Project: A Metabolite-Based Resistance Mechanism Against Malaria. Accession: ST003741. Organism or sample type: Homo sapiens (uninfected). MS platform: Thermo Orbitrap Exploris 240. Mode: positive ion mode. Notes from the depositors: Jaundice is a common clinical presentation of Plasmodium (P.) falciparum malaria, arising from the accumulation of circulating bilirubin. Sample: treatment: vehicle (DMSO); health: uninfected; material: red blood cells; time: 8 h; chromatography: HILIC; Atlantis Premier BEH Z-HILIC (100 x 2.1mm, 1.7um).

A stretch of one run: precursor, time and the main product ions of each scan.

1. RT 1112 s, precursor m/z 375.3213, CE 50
57.8835  89
70.5210  100
88.2969  76
177.9851  82
229.0310  84
327.0795  82

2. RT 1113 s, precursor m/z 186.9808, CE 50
43.9724  94
63.6850  83
80.2977  83
127.2399  100

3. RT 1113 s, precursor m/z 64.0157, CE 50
41.2181  94
43.0389  100

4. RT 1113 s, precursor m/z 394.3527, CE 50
68.9583  71
89.0604  86
323.2576  100
392.7074  79

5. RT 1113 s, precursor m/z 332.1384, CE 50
57.0698  1
58.0651  39
91.0541  100
240.2684  25

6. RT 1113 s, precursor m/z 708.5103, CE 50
251.0459  22
323.3284  6
327.0772  81
383.1399  60
439.2033  63
495.2673  100
551.3284  91
607.3932  45
618.4018  8
663.4540  11

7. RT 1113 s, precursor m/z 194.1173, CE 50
44.8627  19
45.4306  17
61.1161  22
63.2456  18
73.7614  18
86.4332  20
107.0489  45
135.0443  100
194.1177  55

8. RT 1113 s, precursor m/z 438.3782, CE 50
80.9734  74
89.0594  100
193.8347  59
196.7650  66

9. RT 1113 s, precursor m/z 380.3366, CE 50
65.8697  95
93.3883  100
95.8443  93
236.4975  92

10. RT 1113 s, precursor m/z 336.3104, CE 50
52.8630  93
58.1043  82
70.7507  85
79.9645  83
84.2090  100
143.7125  88

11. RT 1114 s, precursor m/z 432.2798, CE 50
52.7320  100
59.1675  88
121.0650  84
135.0465  85
146.7168  83
184.6116  96
234.2383  99

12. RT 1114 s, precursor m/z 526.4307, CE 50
79.4870  100
89.0598  77
98.8948  87
417.8934  86
